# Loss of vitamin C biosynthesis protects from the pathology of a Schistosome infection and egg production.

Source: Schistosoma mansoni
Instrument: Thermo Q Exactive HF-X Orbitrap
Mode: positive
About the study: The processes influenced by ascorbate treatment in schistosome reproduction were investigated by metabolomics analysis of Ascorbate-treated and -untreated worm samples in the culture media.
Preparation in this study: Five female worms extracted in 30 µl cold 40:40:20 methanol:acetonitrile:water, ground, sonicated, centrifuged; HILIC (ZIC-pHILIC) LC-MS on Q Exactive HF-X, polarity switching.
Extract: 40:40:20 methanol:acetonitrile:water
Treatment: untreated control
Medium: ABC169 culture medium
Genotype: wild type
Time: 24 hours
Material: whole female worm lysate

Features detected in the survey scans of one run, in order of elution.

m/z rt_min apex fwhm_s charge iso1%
162.075 7.48 6.7e5 7 - -
90.057 7.50 1.7e6 11 - -
90.057 7.50 1.0e6 7 - -
349.116 7.50 7.0e5 10 - -
371.100 7.50 6.5e5 34 - -
741.251 7.50 4.6e5 11 - -
126.022 7.52 1.1e6 6 - -
719.269 7.52 4.3e5 17 - -
239.105 7.56 1.5e6 7 - -
118.062 7.56 6.8e5 5 - -
249.155 7.56 6.6e5 10 - -
151.047 7.56 5.0e5 17 - -
359.089 7.56 2.2e5 9 - -
146.081 7.58 1.7e6 19 - -
191.040 7.58 1.1e6 9 - -
112.087 7.58 9.0e5 19 - -
686.096 7.58 8.9e5 12 - -
132.065 7.58 5.9e5 9 - -
112.039 7.58 2.9e5 12 - -
90.091 7.58 2.7e5 14 - -
343.164 7.60 1.6e6 11 1 16
130.076 7.60 1.2e6 9 - -
147.066 7.60 1.2e6 7 - -
147.088 7.60 1.1e6 7 - -
213.098 7.60 9.2e5 15 - -
147.062 7.60 8.3e5 10 - -
207.014 7.60 7.3e5 10 - -
130.041 7.60 6.6e5 5 - -
146.608 7.60 6.4e5 11 - -
147.547 7.60 4.9e5 12 - -
130.038 7.60 4.5e5 16 - -
131.678 7.60 3.9e5 9 - -
132.477 7.60 3.2e5 8 - -
702.069 7.60 3.0e5 14 - -
358.163 7.60 2.9e5 8 - -
446.119 7.60 2.5e5 24 - -
147.086 7.61 1.0e6 8 - -
290.133 7.61 6.0e5 8 - -
125.071 7.61 5.2e5 26 - -
172.079 7.61 4.7e5 16 - -
315.126 7.61 2.6e5 10 - -
229.117 7.63 1.5e6 20 - -
247.128 7.63 1.2e6 8 - -
225.383 7.63 7.8e5 19 - -
82.065 7.63 5.1e5 8 - -
72.056 7.63 3.8e5 11 - -
132.080 7.65 2.5e6 6 - -
133.073 7.65 1.9e6 16 - -
132.105 7.65 1.6e6 11 - -
132.082 7.65 1.5e6 7 - -
72.081 7.65 4.6e5 7 - -
225.053 7.65 2.5e5 12 - -
463.145 7.65 2.2e5 17 - -
134.080 7.67 7.5e5 9 - -
132.085 7.67 6.9e5 14 - -
357.061 7.67 5.9e5 10 - -
132.089 7.67 5.3e5 6 - -
145.615 7.67 3.9e5 11 - -
148.559 7.67 2.7e5 17 - -
85.041 7.67 2.2e5 14 - -
205.999 7.69 2.3e6 11 - -
314.112 7.69 2.2e6 8 - -
132.074 7.69 2.2e6 8 - -
132.081 7.69 9.4e5 7 - -
168.038 7.69 7.6e5 8 - -
272.171 7.69 5.2e5 12 - -
91.054 7.69 4.9e5 19 - -
170.057 7.69 4.4e5 10 - -
293.144 7.69 4.4e5 11 - -
503.130 7.69 2.5e5 5 - -
147.109 7.71 2.3e6 15 - -
168.047 7.71 1.5e6 10 - -
524.097 7.71 1.3e6 10 - -
80.049 7.71 1.2e6 15 - -
147.067 7.71 1.1e6 10 - -
130.054 7.71 8.0e5 10 - -
130.055 7.71 7.6e5 11 - -
84.058 7.71 5.7e5 16 - -
72.044 7.71 4.4e5 14 - -
336.082 7.71 3.8e5 3 - -
168.031 7.71 3.1e5 10 - -
107.060 7.71 3.0e5 11 - -
84.040 7.71 2.7e5 12 - -
207.997 7.71 2.3e5 9 - -
126.022 7.73 8.5e5 11 - -
540.071 7.73 3.5e5 10 - -
502.115 7.73 3.2e5 7 - -
199.107 7.73 2.6e5 9 - -
338.181 7.73 2.5e5 14 - -
169.040 7.75 6.9e5 10 - -
424.217 7.75 5.2e5 17 - -
169.042 7.75 5.0e5 6 - -
151.017 7.75 3.5e5 7 - -
691.133 7.75 3.0e5 8 - -
337.075 7.75 2.8e5 8 - -
104.127 7.75 1.9e5 10 - -
258.144 7.77 9.1e5 10 - -
443.153 7.77 1.9e5 7 - -
349.066 7.77 1.7e5 14 - -
168.039 7.78 1.4e6 6 - -
147.044 7.78 9.7e5 9 - -
168.004 7.78 7.6e5 7 - -
130.023 7.78 5.9e5 9 - -
322.105 7.78 4.0e5 10 - -
351.109 7.78 3.6e5 9 - -
132.049 7.78 3.5e5 9 - -
84.030 7.78 3.0e5 10 - -
167.048 7.78 1.2e5 5 - -
87.055 7.80 1.8e6 8 - -
831.150 7.80 1.7e6 9 1 27
515.105 7.80 6.9e5 11 - -
428.034 7.80 6.6e5 9 - -
87.044 7.80 5.1e5 10 - -
165.050 7.80 4.7e5 14 - -
300.096 7.80 3.4e5 8 - -
91.054 7.80 3.3e5 12 - -
73.789 7.80 3.3e5 11 - -
168.051 7.80 2.8e5 7 - -
379.130 7.80 2.7e5 11 - -
310.175 7.80 2.4e5 17 - -
741.129 7.80 2.3e5 5 - -
74.024 7.80 2.3e5 8 - -
315.095 7.80 1.4e5 7 - -
574.092 7.82 1.7e6 10 1 26
564.048 7.82 4.1e5 11 - -
383.098 7.82 3.0e5 16 - -
70.066 7.82 2.5e5 14 - -
951.375 7.82 2.3e5 9 - -
386.213 7.82 1.7e5 13 - -
116.094 7.82 1.4e5 38 - -
542.066 7.84 1.2e6 11 1 21
524.056 7.84 7.0e5 9 1 18
134.064 7.84 5.3e5 9 - -
116.034 7.84 4.9e5 13 - -
475.126 7.84 4.5e5 12 - -
184.079 7.84 4.3e5 8 - -
358.207 7.84 3.9e5 14 - -
355.069 7.84 2.5e5 13 - -
154.044 7.84 2.2e5 9 - -
98.060 7.84 2.1e5 42 - -
185.092 7.84 2.0e5 23 - -
214.099 7.84 1.5e5 11 - -
213.122 7.84 1.2e5 8 - -
456.199 7.84 1.1e5 9 - -
332.561 7.86 7.4e5 9 - -
203.113 7.86 6.0e5 9 - -
233.112 7.86 5.0e5 8 - -
118.061 7.86 5.0e5 11 - -
356.144 7.86 3.9e5 7 - -
155.042 7.86 3.3e5 9 - -
133.057 7.86 3.1e5 7 - -
469.068 7.86 2.3e5 9 - -
719.268 7.86 2.3e5 10 - -
568.182 7.86 1.9e5 14 - -
308.191 7.86 1.5e5 13 - -
687.099 7.86 1.4e5 6 - -
116.068 7.86 1.4e5 13 - -
570.286 7.88 1.2e5 6 - -
131.117 7.90 2.0e6 17 1 5
212.089 7.90 3.4e5 17 - -
346.160 7.90 2.7e5 13 - -
103.058 7.90 2.2e5 6 - -
405.189 7.90 2.2e5 11 - -
100.112 7.90 2.1e5 11 - -
618.315 7.90 1.9e5 13 - -
136.021 7.90 1.6e5 12 - -
403.181 7.90 1.6e5 6 - -
212.038 7.90 1.6e5 10 - -
423.170 7.90 1.3e5 5 - -
149.057 7.90 1.1e5 6 - -
276.166 7.92 1.1e6 11 1 9
951.264 7.92 4.6e5 14 - -
150.064 7.92 2.8e5 16 - -
308.101 7.92 2.6e5 8 - -
261.144 7.92 2.5e5 10 - -
120.080 7.92 2.4e5 17 - -
546.397 7.92 1.2e5 17 - -
591.210 7.92 1.2e5 7 - -
291.064 7.92 9.7e4 7 - -
263.073 7.94 2.0e5 10 - -
148.067 7.94 1.9e5 6 - -
212.152 7.94 1.8e5 30 - -
89.071 7.94 1.6e5 7 - -
473.197 7.94 1.3e5 8 - -
77.021 7.94 1.1e5 7 - -
250.050 7.96 2.6e6 10 1 8
214.090 7.96 8.7e5 15 - -
239.105 7.96 6.9e5 24 - -
195.003 7.96 4.7e5 8 - -
212.101 7.96 4.0e5 13 - -
361.099 7.96 2.9e5 6 - -
204.134 7.96 2.6e5 5 - -
320.036 7.96 2.3e5 10 - -
473.118 7.96 2.2e5 7 - -
294.147 7.96 1.9e5 6 - -
235.080 7.96 1.6e5 7 - -
994.502 7.96 1.6e5 10 - -
427.150 7.96 1.5e5 9 - -
419.314 7.96 1.3e5 10 - -
266.123 7.96 1.1e5 15 - -
